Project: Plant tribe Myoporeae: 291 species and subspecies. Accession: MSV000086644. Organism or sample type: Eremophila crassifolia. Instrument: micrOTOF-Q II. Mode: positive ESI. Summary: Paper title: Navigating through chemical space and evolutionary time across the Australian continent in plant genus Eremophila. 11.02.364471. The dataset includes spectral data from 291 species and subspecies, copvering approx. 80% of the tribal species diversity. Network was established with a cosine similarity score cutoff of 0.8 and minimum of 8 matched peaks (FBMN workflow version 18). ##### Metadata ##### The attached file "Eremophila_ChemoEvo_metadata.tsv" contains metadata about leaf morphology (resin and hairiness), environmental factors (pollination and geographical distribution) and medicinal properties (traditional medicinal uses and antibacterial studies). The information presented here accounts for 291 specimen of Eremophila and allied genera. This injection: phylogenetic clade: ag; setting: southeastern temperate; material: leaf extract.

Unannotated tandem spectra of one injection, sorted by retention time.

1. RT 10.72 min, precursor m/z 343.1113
50-100%: [327.0852; 328.0927]
10-50%: [299.0902; 329.0964]
0-10%: [282.0880; 298.0825; 300.0956; 313.0701; 330.0997]

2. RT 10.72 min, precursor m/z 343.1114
50-100%: [327.0851; 328.0927]
10-50%: [299.0903; 329.0955]
0-10%: [282.0876; 298.0819; 300.0949; 313.0703; 330.0992]

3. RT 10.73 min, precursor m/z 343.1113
50-100%: [327.0859; 328.0928]
10-50%: [299.0907; 329.0971]
0-10%: [282.0879; 298.0838; 300.0949; 313.0703]

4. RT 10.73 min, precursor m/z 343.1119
50-100%: [343.1170]
10-50%: [327.0854; 328.0928]
0-10%: [298.0833; 299.0915; 300.0958; 313.0683; 329.0957; 330.0993]

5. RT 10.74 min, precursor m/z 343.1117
50-100%: [343.1166]
10-50%: [327.0855; 328.0927]
0-10%: [282.0869; 298.0833; 299.0906; 300.0971; 313.0677; 329.0971; 330.0983]

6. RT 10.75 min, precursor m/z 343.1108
50-100%: [327.0857; 328.0930]
10-50%: [299.0908; 329.0959]
0-10%: [282.0886; 298.0826; 300.0948; 313.0687; 330.0967]

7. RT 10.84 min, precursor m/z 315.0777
50-100%: [299.0577; 300.0547]
10-50%: [271.0564; 286.0391; 301.0548]

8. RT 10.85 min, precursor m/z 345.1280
50-100%: [181.0495; 343.1161]
10-50%: [191.0699; 328.0923]
0-10%: [182.0514; 192.0756; 299.0931; 327.0853; 329.0954; 345.1276]

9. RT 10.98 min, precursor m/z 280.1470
50-100%: [133.0648; 147.0810]
10-50%: [81.0341; 97.0293; 105.0704; 131.0844; 135.0798; 137.0591; 146.0773; 148.0853; 199.1108; 217.1203; 227.1058; 245.1216]

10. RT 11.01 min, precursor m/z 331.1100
50-100%: [121.0650]
10-50%: [181.0496; 257.1180; 258.1197; 285.1064]
0-10%: [122.0700; 149.0624; 150.0787; 167.0685; 182.0540; 270.1053; 286.1179; 313.1109]

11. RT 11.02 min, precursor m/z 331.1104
50-100%: [121.0646]
10-50%: [181.0510; 257.1186]
0-10%: [91.0698; 122.0678; 149.0580; 151.0749; 182.0547; 195.0621; 258.1187; 270.0862; 284.1059; 285.1094; 313.1180]

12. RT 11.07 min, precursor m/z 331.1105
50-100%: [121.0644]
10-50%: [181.0509; 257.1164; 285.1139]
0-10%: [122.0676; 149.0612; 177.0537; 182.0460; 227.1083; 258.1223; 269.0832; 270.0924; 284.1077; 313.1009]

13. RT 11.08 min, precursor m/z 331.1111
50-100%: [121.0647]
10-50%: [122.0664; 181.0510; 257.1153; 285.1105]
0-10%: [149.0606; 177.0588; 182.0514; 182.0820; 198.0958; 254.0938; 258.1163; 270.0873; 286.1221]

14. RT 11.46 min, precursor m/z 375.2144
50-100%: [373.1303]
10-50%: [312.1004; 313.1013; 343.0786; 358.1020]
0-10%: [95.0503; 327.0889; 328.0844; 329.0955; 339.0938; 340.0903; 344.0773; 357.0879; 359.1037]

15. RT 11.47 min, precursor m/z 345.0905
50-100%: [284.0633; 299.0596; 315.0517; 329.0533; 343.1205]
10-50%: [107.0986; 181.0474; 256.0719; 285.0731; 311.0483; 312.0628; 327.1261; 330.0816; 331.0890]

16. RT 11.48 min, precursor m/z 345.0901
50-100%: [284.0677; 299.0573; 315.0496; 343.1199]
10-50%: [227.1416; 255.0775; 256.0688; 287.0577; 300.0755; 311.0529; 327.0774; 328.0934; 329.0651; 330.0731]

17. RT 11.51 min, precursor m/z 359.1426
50-100%: [341.1350]
10-50%: [231.0719; 253.0954; 255.0651; 271.1003; 323.1199; 324.1362; 342.1443]
0-10%: [83.0100; 243.0659; 245.0777; 245.1380; 256.0699; 258.0820]

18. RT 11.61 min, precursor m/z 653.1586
50-100%: [496.1136; 497.1186; 498.1146]
10-50%: [340.0668; 341.0650; 342.0671; 350.0736]
0-10%: [343.0752; 351.0840; 496.8419; 499.0636; 499.1267]

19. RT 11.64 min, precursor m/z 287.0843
50-100%: [167.0325]
10-50%: [147.0442]
0-10%: [107.0435; 119.0488; 148.0554; 165.0525; 168.0428]

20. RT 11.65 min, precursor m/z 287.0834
50-100%: [147.0425; 167.0335]
10-50%: [119.0483; 287.0874]
0-10%: [91.0504; 95.0480; 148.0451; 168.0363; 185.0752]

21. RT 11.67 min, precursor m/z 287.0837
50-100%: [147.0441; 167.0341]
10-50%: [119.0486; 168.0365]
0-10%: [95.0445; 123.0407; 148.0470; 165.0579; 193.0483]

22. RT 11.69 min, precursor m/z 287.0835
50-100%: [147.0443; 167.0337]
10-50%: [168.0352]
0-10%: [95.0468; 119.0517; 123.0417; 148.0432; 165.0553; 189.0547; 193.0534]

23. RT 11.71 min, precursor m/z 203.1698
50-100%: [105.0691]
10-50%: [69.0711; 79.0520; 81.0704; 91.0537; 93.0675; 95.0841; 106.0745; 109.1007; 119.0854; 133.1007; 147.1158; 148.1195; 159.1349]

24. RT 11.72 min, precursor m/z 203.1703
50-100%: [105.0694; 119.0850; 133.1006]
10-50%: [69.0702; 79.0532; 81.0684; 91.0539; 93.0696; 95.0861; 107.0846; 109.0998; 145.1003; 147.1178; 161.1331]

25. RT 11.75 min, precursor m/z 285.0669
50-100%: [167.0328; 242.0566; 270.0504]
10-50%: [147.0466; 153.0089; 283.1009]

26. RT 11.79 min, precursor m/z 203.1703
50-100%: [105.0695]
10-50%: [67.0539; 79.0530; 81.0682; 91.0531; 93.0698; 95.0841; 107.0859; 109.1024; 119.0851; 133.0999; 147.1159]
0-10%: [106.0722; 161.1316]

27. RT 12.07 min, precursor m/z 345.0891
50-100%: [284.0764; 329.0570; 329.1007]
10-50%: [107.0943; 285.0796; 299.0950; 300.0585; 312.0539; 330.0809; 331.0718; 343.1087]

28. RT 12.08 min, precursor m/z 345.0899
50-100%: [329.0673; 330.0690]
10-50%: [67.0538; 284.0692; 300.0576; 301.0699; 331.0810]
0-10%: [287.0581; 300.1336; 303.0743; 312.0890; 343.1590]

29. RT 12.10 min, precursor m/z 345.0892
50-100%: [329.0637; 330.0700]
10-50%: [284.0613; 300.0614; 301.0687; 331.0815]
0-10%: [192.0413; 285.0729; 285.1300; 315.0514; 331.1707; 343.1171]

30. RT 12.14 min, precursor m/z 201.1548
50-100%: [105.0691; 145.1006]
10-50%: [79.0531; 91.0548; 93.0679; 115.0533; 117.0683; 119.0847; 129.0697; 130.0778; 131.0849; 143.0857; 146.1018; 159.1182]

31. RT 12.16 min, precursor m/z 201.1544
50-100%: [145.0996]
10-50%: [81.0708; 91.0548; 95.0847; 105.0696; 117.0706; 119.0849; 130.0772; 131.0854; 143.0858; 144.0885; 146.1044; 159.1147; 173.1331]

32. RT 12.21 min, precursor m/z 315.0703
50-100%: [181.0490]
10-50%: [161.0603; 300.0605; 313.1075]
0-10%: [133.0691; 162.0680; 182.0543; 269.0885; 272.0724; 298.0859; 299.0817; 301.0599]

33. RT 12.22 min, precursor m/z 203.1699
50-100%: [105.0690; 119.0839; 133.1016]
10-50%: [67.0535; 81.0706; 91.0532; 93.0708; 95.0839; 107.0864; 109.1007; 117.0680; 131.0840; 145.1021; 147.1157]

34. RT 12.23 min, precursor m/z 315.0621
50-100%: [181.0487]
10-50%: [161.0608; 182.0510; 300.0644; 313.1065]
0-10%: [95.0496; 121.0615; 133.0646; 162.0598; 272.0630; 298.0824; 299.0894; 301.0640]

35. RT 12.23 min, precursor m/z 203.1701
50-100%: [105.0692; 119.0865]
10-50%: [67.0539; 79.0532; 81.0697; 91.0546; 93.0696; 95.0843; 107.0850; 109.1016; 131.0879; 133.0996; 145.1009; 147.1164]

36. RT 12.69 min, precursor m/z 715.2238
50-100%: [343.1158; 373.1280]
10-50%: [344.1274; 374.1324; 374.1896]

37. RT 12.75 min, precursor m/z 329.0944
50-100%: [314.0778]
10-50%: [313.0812]

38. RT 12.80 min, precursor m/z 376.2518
50-100%: [376.2574]
10-50%: [293.1856; 302.1888]
0-10%: [209.1239; 292.2068; 292.2624; 303.2228; 304.1926]

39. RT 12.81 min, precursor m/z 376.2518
50-100%: [376.2561]
10-50%: [292.2009; 293.1935; 302.1858]
0-10%: [209.1269; 209.2477; 218.1266; 258.1823; 275.1731; 276.1794; 303.1898; 358.2503; 359.2446]

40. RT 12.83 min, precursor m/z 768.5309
50-100%: [376.2604; 393.2832]
10-50%: [377.2592; 394.2770]
0-10%: [376.3610; 380.8040; 395.2829]

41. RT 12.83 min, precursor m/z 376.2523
50-100%: [292.2030; 293.1891; 302.1841]
10-50%: [209.1267; 210.1247; 218.1313; 275.1685; 294.1909; 303.1907; 358.2410]
0-10%: [124.0857; 144.0943; 275.2288; 359.2651]

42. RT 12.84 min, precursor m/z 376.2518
50-100%: [292.2010; 293.1848; 302.1829]
10-50%: [209.1311; 294.1908; 303.1848; 358.2534]
0-10%: [57.0707; 208.1389; 210.1261; 218.1241; 275.1757; 302.2817; 359.2418]

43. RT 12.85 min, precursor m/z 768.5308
50-100%: [376.2574; 393.2840]
10-50%: [377.2604; 394.2831]
0-10%: [143.1046; 376.0496; 376.4473; 378.2565; 614.0217]

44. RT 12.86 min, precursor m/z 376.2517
50-100%: [292.2007; 293.1902; 302.1864]
10-50%: [209.1289; 218.1259; 275.1720; 294.1879; 303.1874; 358.2442]
0-10%: [210.1186; 274.1875; 293.3111]

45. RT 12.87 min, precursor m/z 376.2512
50-100%: [292.2012; 293.1893; 302.1852]
10-50%: [209.1281; 218.1297; 275.1762; 294.1890; 303.1869; 358.2433]
0-10%: [57.0695; 126.0526; 208.1416; 274.2266; 359.2511]

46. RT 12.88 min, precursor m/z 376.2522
50-100%: [292.2014; 293.1846; 302.1846]
10-50%: [209.1275; 275.1742; 294.1856; 303.1894; 358.2474]
0-10%: [125.0707; 210.1211; 218.1264; 219.1113; 276.1733]

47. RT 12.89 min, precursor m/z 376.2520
50-100%: [292.2017; 293.1880; 302.1850]
10-50%: [209.1290; 218.1299; 275.1744; 303.1886; 358.2488; 359.2455]
0-10%: [210.1289; 219.1199; 274.1964; 276.1793; 294.1864]

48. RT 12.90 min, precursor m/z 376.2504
50-100%: [209.1286; 292.2014; 293.1850; 302.1832]
10-50%: [275.1719; 303.1888; 358.2493]
0-10%: [57.0656; 208.1421; 210.1260; 218.1404; 219.1079; 294.1937; 358.3521]

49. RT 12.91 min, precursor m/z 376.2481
50-100%: [292.2008; 293.1866; 302.1845]
10-50%: [209.1299; 218.1285; 275.1752; 294.1881; 303.1890; 358.2470]
0-10%: [125.0678; 126.0555; 208.1447; 210.1221; 219.1130]

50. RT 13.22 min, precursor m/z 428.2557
50-100%: [95.0481; 113.0959; 191.1449; 201.1268; 219.1379; 297.1734]
10-50%: [95.0854; 133.1017; 175.1451; 231.1330; 237.1475; 269.1920; 315.1915; 375.2165]

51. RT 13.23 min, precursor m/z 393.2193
50-100%: [191.1423; 219.1356; 297.1696; 376.2579]
10-50%: [95.0470; 119.0829; 133.1011; 141.0547; 175.1480; 201.1267; 209.1542; 237.1456; 255.1708; 377.2569]

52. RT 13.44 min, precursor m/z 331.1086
50-100%: [181.0489]
10-50%: [135.0435; 177.0521]
0-10%: [82.0862; 133.1015; 145.0274; 175.1277; 182.0570]

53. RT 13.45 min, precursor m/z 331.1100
50-100%: [181.0496]
10-50%: [135.0443; 177.0565; 182.0551]
0-10%: [109.1000; 136.0470; 155.1031; 157.0995; 160.0766]

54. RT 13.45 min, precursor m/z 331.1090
50-100%: [181.0497]
10-50%: [135.0439; 177.0510; 182.0547]
0-10%: [136.0482; 138.0523; 145.0364; 155.0710; 162.1349; 177.1019; 203.1352; 329.1522]

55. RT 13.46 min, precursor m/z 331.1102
50-100%: [181.0495]
10-50%: [135.0435; 177.0542; 182.0512]
0-10%: [109.0640; 111.0759; 136.0464; 152.0227; 153.1159; 178.0636; 199.1023; 331.1097]

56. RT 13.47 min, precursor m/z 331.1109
50-100%: [181.0500]
10-50%: [135.0449; 177.0526]
0-10%: [136.0463; 137.0592; 145.0263; 166.0203; 178.0559; 182.0496; 313.1041]

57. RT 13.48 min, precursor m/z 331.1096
50-100%: [181.0491]
10-50%: [135.0438; 177.0533]
0-10%: [109.0683; 145.0296; 178.0612; 182.0489; 331.1133]

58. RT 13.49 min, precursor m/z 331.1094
50-100%: [181.0494]
10-50%: [135.0442; 177.0534]
0-10%: [136.0507; 145.0279; 149.0584; 178.0557; 182.0513; 183.0494; 331.1104]

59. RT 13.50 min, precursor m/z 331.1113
50-100%: [181.0486]
10-50%: [135.0439; 177.0534; 182.0502]
0-10%: [136.0522; 149.0575; 155.0692; 178.0560; 183.0603]

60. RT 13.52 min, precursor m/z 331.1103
50-100%: [181.0488]
10-50%: [135.0436; 177.0532; 182.0542]
0-10%: [109.0636; 136.0448; 163.0391; 178.0569; 183.0539]
